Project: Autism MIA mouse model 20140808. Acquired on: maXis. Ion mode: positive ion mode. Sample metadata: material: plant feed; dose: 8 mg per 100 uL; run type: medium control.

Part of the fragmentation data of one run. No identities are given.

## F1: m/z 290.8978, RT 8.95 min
* 52.956 12
* 132.110 12
* 140.101 12
* 191.050 12
* 196.109 12
* 203.954 15
* 205.060 13
* 205.103 15
* 212.936 14
* 217.954 13
* 219.946 15
* 220.932 14
* 221.927 13
* 230.935 15
* 232.919 13
* 242.824 12
* 244.933 14
* 245.905 13
* 248.153 12
* 250.974 13
* 252.927 12
* 258.130 14
* 269.951 12
* 276.144 100
* 277.149 12
* 277.898 14
* 285.949 14
* 289.136 22

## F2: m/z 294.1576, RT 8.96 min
* 116.928 8
* 128.109 11
* 131.959 9
* 132.099 24
* 140.914 12
* 145.051 8
* 156.064 8
* 162.071 8
* 164.951 9
* 176.110 11
* 200.058 9
* 210.106 9
* 212.119 11
* 216.945 8
* 224.104 10
* 230.138 12
* 232.909 11
* 239.941 9
* 248.151 10
* 255.891 10
* 257.979 8
* 258.134 21
* 259.925 8
* 269.920 19
* 276.145 100
* 277.153 9
* 284.961 12
* 294.154 9

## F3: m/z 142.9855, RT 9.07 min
* 97.964 28
* 103.953 21
* 106.961 41
* 115.969 72
* 116.930 26
* 121.012 40
* 121.968 30
* 124.975 62
* 133.979 100
* 138.968 21
* 139.010 41

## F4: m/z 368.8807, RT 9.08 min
* 137.134 48
* 143.095 38
* 162.936 38
* 203.094 46
* 222.950 52
* 230.929 42
* 231.933 45
* 232.889 48
* 252.874 44
* 261.927 44
* 267.008 38
* 281.843 55
* 284.897 44
* 297.896 44
* 299.898 39
* 310.884 38
* 317.228 48
* 320.888 55
* 326.064 48
* 330.380 40
* 330.869 43
* 337.388 69
* 341.235 39
* 354.885 100
* 357.400 56
* 357.863 50
* 367.243 39
* 367.369 56

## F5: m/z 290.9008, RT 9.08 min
* 114.050 18
* 124.035 18
* 134.942 15
* 143.059 16
* 162.077 16
* 170.964 15
* 195.038 18
* 196.125 17
* 200.942 26
* 215.053 16
* 215.109 17
* 221.095 18
* 223.117 21
* 230.138 54
* 232.929 26
* 233.943 17
* 242.920 16
* 248.146 22
* 250.816 17
* 251.882 17
* 256.980 17
* 258.133 26
* 260.914 19
* 269.928 15
* 272.168 15
* 272.928 18
* 276.142 100
* 280.899 17

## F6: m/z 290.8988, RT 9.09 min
* 107.081 17
* 115.036 15
* 123.038 18
* 152.957 25
* 161.066 17
* 200.951 19
* 202.952 17
* 205.060 19
* 205.126 16
* 212.123 26
* 230.135 58
* 232.949 17
* 238.916 19
* 238.946 22
* 246.966 19
* 248.946 17
* 252.925 17
* 253.846 17
* 258.137 16
* 260.911 19
* 261.927 19
* 262.916 17
* 264.919 17
* 269.915 20
* 269.987 17
* 276.144 100
* 278.933 19
* 281.920 30

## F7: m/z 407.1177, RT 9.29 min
* 140.150 35
* 168.981 37
* 188.958 30
* 191.042 30
* 212.126 35
* 269.915 37
* 277.861 39
* 315.958 42
* 319.898 36
* 320.870 38
* 327.870 30
* 333.861 32
* 338.880 32
* 342.864 30
* 351.324 35
* 354.882 32
* 356.882 30
* 358.375 39
* 359.247 29
* 359.879 29
* 363.328 31
* 363.889 30
* 375.970 32
* 376.074 30
* 381.889 35
* 387.852 35
* 390.850 29
* 407.116 100

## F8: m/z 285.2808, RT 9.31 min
* 112.917 21
* 147.934 22
* 160.085 22
* 173.033 22
* 196.045 22
* 200.044 26
* 200.955 25
* 205.921 26
* 207.924 22
* 208.900 21
* 209.951 22
* 212.918 21
* 218.894 21
* 227.041 24
* 228.920 21
* 233.894 43
* 237.924 27
* 238.860 22
* 240.986 22
* 242.905 27
* 244.933 49
* 245.889 23
* 252.924 28
* 269.918 54
* 270.916 29
* 271.925 23
* 283.097 24
* 285.282 100

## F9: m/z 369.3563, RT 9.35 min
* 133.104 16
* 147.117 16
* 152.080 16
* 161.144 17
* 171.022 17
* 175.145 19
* 212.915 16
* 213.918 16
* 214.931 21
* 227.064 19
* 234.907 18
* 260.243 17
* 260.908 21
* 271.915 16
* 275.849 22
* 282.011 19
* 282.846 18
* 298.350 20
* 299.936 16
* 315.912 19
* 318.859 23
* 319.891 18
* 328.875 18
* 329.185 16
* 336.873 26
* 348.879 18
* 354.887 100
* 361.870 21

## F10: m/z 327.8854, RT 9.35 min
* 149.134 20
* 162.916 22
* 168.968 19
* 191.945 20
* 204.901 19
* 230.980 21
* 251.971 21
* 255.020 28
* 258.913 23
* 260.908 21
* 267.269 23
* 269.269 22
* 273.897 27
* 273.920 25
* 274.912 19
* 276.911 23
* 279.053 30
* 282.893 31
* 285.275 100
* 286.215 21
* 286.282 19
* 289.914 25
* 298.903 27
* 305.949 24
* 308.892 19
* 309.935 22
* 321.391 28
* 325.074 22

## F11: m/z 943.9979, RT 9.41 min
* 569.213 6
* 579.384 7
* 681.673 6
* 685.896 7
* 700.211 11
* 711.944 6
* 747.961 3
* 756.575 4
* 793.802 9
* 798.673 6
* 835.719 6
* 836.289 9
* 843.615 7
* 850.730 8
* 862.623 5
* 862.921 3
* 863.973 8
* 874.616 7
* 883.627 6
* 921.678 5
* 927.817 2
* 932.804 6
* 934.013 3
* 943.991 100

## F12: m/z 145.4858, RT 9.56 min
* 106.961 28
* 107.961 32
* 115.969 65
* 116.928 30
* 116.964 28
* 120.966 27
* 120.990 29
* 122.978 7
* 124.973 47
* 130.008 18
* 133.979 100
* 134.001 8
* 134.940 26
* 136.934 23
* 137.960 35
* 138.943 16
* 140.982 27
* 142.984 61
